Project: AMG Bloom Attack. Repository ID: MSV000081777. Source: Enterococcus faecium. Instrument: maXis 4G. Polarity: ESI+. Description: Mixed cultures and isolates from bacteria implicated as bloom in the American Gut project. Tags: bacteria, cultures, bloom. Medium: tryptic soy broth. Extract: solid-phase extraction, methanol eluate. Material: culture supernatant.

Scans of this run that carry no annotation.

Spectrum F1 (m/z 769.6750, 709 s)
164.983 5
166.988 2
167.176 2
179.000 8
180.000 2
180.983 5
181.980 3
194.995 9
195.991 2
196.988 4
197.012 24
197.994 2
198.013 6
198.991 9
199.991 2
200.983 2
210.994 9
213.006 15
213.999 4
214.985 12
217.004 7
217.981 1
223.029 2
229.000 13
229.994 3
231.013 3
232.997 3
247.015 2
251.140 2
283.085 3
307.115 2
435.268 1
456.831 2
578.466 1
697.364 2
769.674 100

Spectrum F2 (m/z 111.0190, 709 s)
87.008 11
88.003 58
93.954 5
96.006 8
97.008 100
98.005 12
100.008 9
105.997 10
106.012 23
108.013 11
109.019 17

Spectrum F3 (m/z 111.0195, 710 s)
78.002 9
78.996 11
80.002 8
88.002 38
88.126 5
89.004 12
92.998 6
96.916 2
97.009 100
97.080 7
97.131 3
98.007 17
99.013 7
100.011 13
101.012 6
106.014 74
107.013 13
107.052 5
109.014 10

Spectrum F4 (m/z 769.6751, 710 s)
83.080 3
153.005 4
164.987 5
169.035 6
178.999 19
180.982 11
182.984 4
194.997 48
195.994 5
197.012 31
198.015 9
198.991 19
199.982 6
200.987 3
204.009 4
210.989 18
212.014 3
213.007 40
214.007 5
214.987 29
215.985 6
219.017 4
229.002 38
230.002 8
230.979 4
231.012 9
231.984 3
232.024 3
232.994 12
237.041 4
247.014 8
281.114 4
309.082 3
436.280 4
521.363 4
769.675 100

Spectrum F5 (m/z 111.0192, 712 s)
87.001 7
88.004 45
88.023 11
89.001 9
96.013 7
97.008 100
98.007 15
100.013 10
106.013 32
107.005 9
109.012 9

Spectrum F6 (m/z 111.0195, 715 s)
78.998 16
79.995 12
83.058 7
87.001 8
88.004 73
96.008 8
97.010 100
98.007 37
100.012 13
106.014 97
107.011 30
108.009 9
109.016 12

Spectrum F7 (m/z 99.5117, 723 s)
74.934 8
88.001 29
88.999 14
92.949 7
96.897 5
97.009 100
97.127 12
98.004 22

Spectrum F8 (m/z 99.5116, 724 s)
88.003 35
97.009 100
98.006 40

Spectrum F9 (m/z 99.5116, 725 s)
83.082 6
88.003 52
89.000 10
91.010 9
92.006 11
97.009 100
98.007 25

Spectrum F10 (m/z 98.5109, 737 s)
78.995 7
82.997 9
86.006 11
87.004 93
88.004 31
88.023 10
95.015 10
96.008 100

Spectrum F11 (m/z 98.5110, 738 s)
79.022 7
82.996 6
86.896 5
87.003 100
88.003 6
88.019 5
90.946 9
96.008 65
97.008 13

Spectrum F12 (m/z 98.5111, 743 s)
77.998 8
78.045 5
79.017 5
80.972 6
82.995 7
86.006 22
87.003 43
89.002 8
90.948 6
92.065 8
96.008 100
97.009 7

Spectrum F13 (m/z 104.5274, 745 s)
79.052 100
84.012 58
85.956 58
90.019 83

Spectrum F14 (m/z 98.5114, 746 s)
77.997 6
80.973 4
86.005 5
87.003 38
88.006 4
88.023 3
88.977 2
96.008 100

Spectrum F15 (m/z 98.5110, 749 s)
82.997 8
86.909 5
87.003 100
88.003 9
88.019 9
95.004 10
96.008 72

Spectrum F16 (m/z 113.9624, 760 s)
74.930 4
83.976 6
86.003 10
89.939 6
90.947 86
100.944 13
108.953 22
113.963 100
